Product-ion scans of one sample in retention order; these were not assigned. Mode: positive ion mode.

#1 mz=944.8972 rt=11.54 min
563.5432 <21>
575.5029 <73>
577.5189 <53>
645.6151 <309>
647.6322 <332>
671.6302 <715>
673.6502 <33>
699.6673 <19>
927.8738 <158>
944.8909 <999>

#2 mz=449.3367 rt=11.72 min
59.0629 <465>
102.1283 <16>
449.3396 <999>

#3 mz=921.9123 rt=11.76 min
537.5236 <42>
538.5247 <48>
552.5074 <46>
620.6056 <68>
621.6180 <56>
622.6190 <131>
647.6315 <403>
648.6353 <999>
904.8744 <168>
921.9016 <823>

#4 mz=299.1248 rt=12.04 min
96.9507 <135>
130.9376 <822>
135.0034 <69>
153.0125 <43>
180.9765 <105>
187.0007 <999>
238.9325 <121>
243.0639 <346>
255.0165 <33>
299.1285 <582>

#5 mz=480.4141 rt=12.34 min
88.1126 <999>
89.1160 <398>
90.1186 <45>
414.2683 <35>
463.3750 <29>

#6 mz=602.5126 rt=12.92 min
88.1129 <401>
212.1122 <70>
284.9745 <61>
440.3875 <109>
537.2695 <98>
542.2454 <56>
549.4952 <85>
555.2871 <47>
585.4702 <49>
602.5132 <999>

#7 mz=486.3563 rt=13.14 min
88.1127 <324>
486.3533 <999>

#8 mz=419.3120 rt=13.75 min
71.0870 <132>
85.1028 <81>
127.1476 <112>
149.0233 <935>
275.1604 <117>
293.1765 <155>
314.9684 <129>
340.9417 <57>
358.9482 <121>
419.3148 <999>

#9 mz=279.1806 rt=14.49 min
54.9884 <27>
98.9758 <999>
149.0228 <386>
158.9961 <437>
159.0322 <659>
201.0455 <177>
205.0853 <36>
219.0182 <26>
219.0536 <194>
219.0893 <149>

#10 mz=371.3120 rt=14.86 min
59.0633 <256>
101.0598 <186>
111.0431 <195>
129.0538 <469>
147.0639 <154>
250.9652 <151>
259.1940 <230>
266.9954 <311>
355.0741 <409>
371.3136 <999>

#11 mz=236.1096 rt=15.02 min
98.9752 <106>
134.9866 <31>
158.0123 <143>
159.0647 <999>
180.1104 <61>
201.1144 <34>
218.0755 <30>
219.0858 <48>
219.1163 <40>
236.1115 <674>

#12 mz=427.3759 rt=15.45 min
88.1124 <96>
121.1022 <45>
139.1114 <88>
185.1175 <999>
185.1431 <56>
262.9843 <66>
315.2599 <302>
323.0251 <110>
344.9828 <227>
410.2801 <138>

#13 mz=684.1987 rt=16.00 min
221.0830 <50>
281.0487 <41>
341.0176 <160>
355.0690 <115>
429.0883 <236>
467.4106 <82>
616.1891 <53>
624.2000 <30>
638.1667 <69>
684.2003 <999>

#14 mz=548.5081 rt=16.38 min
107.0488 <193>
149.0588 <390>
163.1087 <55>
167.0684 <201>
313.2318 <48>
419.3490 <814>
475.4124 <999>
489.2478 <106>
531.4727 <153>
548.5036 <801>

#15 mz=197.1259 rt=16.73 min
70.9588 <101>
72.9384 <182>
111.9828 <118>
113.0354 <416>
114.9477 <558>
141.0886 <100>
155.0812 <476>
155.1144 <94>
155.9730 <999>
197.1279 <755>

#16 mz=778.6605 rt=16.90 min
193.0155 <37>
221.0459 <180>
461.2910 <58>
473.3282 <260>
489.3291 <34>
725.6060 <125>
731.5771 <30>
743.6184 <999>
761.6292 <78>
778.6559 <812>

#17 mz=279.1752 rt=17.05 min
54.9882 <27>
98.9760 <999>
149.0229 <296>
158.0119 <21>
158.9947 <317>
159.0322 <635>
201.0454 <129>
205.0848 <28>
219.0530 <169>
219.0897 <164>

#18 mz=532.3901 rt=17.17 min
55.0202 <28>
115.0204 <36>
143.0154 <289>
161.0282 <27>
277.2139 <39>
329.2143 <327>
403.2315 <64>
515.3603 <161>
515.4128 <999>
532.3825 <493>

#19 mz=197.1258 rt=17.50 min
70.9583 <145>
72.9378 <200>
111.9845 <128>
113.0350 <315>
113.9508 <92>
114.9485 <460>
155.0814 <369>
155.1023 <126>
155.9749 <999>
197.1286 <871>

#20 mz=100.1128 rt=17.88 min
53.0421 <40>
55.0569 <999>
58.0677 <52>
83.0868 <778>
100.1131 <916>

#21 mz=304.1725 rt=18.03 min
98.9761 <272>
113.0598 <999>
140.0404 <239>
158.9619 <365>
199.1677 <339>
202.9690 <630>
243.9591 <418>
262.9799 <230>
287.1551 <361>
287.2292 <315>

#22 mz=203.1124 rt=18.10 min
82.9988 <999>
98.9788 <29>
101.0081 <687>
101.9514 <123>
102.0899 <56>
111.0051 <55>
143.0195 <213>
143.0544 <713>
161.0927 <35>
203.1102 <124>

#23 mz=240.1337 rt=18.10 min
85.0413 <363>
116.9558 <25>
127.0862 <673>
149.0209 <52>
164.0771 <44>
180.9759 <63>
198.0860 <116>
198.1111 <55>
198.9675 <57>
240.1347 <999>

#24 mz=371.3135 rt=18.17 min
59.0626 <327>
111.0431 <538>
129.0519 <999>
147.0623 <482>
204.9662 <366>
241.1836 <529>
250.9916 <405>
259.1918 <914>
311.1523 <400>
355.0756 <481>

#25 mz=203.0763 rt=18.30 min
82.9987 <999>
101.0087 <632>
101.9514 <100>
102.0926 <84>
142.9756 <42>
143.0198 <146>
143.0553 <743>
161.0965 <47>
170.1158 <40>
203.0733 <101>

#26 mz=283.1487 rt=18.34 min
96.9530 <191>
102.9681 <671>
114.9608 <999>
162.9885 <325>
163.0257 <396>
171.0215 <339>
216.9469 <163>
222.8744 <145>
223.0493 <131>
227.0921 <300>

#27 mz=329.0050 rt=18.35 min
98.9842 <999>
174.9890 <352>
176.9875 <170>
177.0003 <42>
217.0343 <40>
251.0005 <135>
253.0008 <376>
329.0080 <687>

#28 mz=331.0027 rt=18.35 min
80.9747 <165>
91.0569 <364>
98.9841 <728>
174.9874 <194>
176.9931 <325>
206.0951 <236>
252.9928 <825>
314.1408 <368>
314.1571 <270>
331.0010 <999>

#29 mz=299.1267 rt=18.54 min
96.9503 <161>
98.9760 <50>
130.9369 <778>
187.0002 <999>
194.9214 <58>
196.9192 <66>
216.9493 <163>
243.0615 <387>
280.9216 <50>
299.1226 <585>

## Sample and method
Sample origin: Homo sapiens
Material: plasma
Study: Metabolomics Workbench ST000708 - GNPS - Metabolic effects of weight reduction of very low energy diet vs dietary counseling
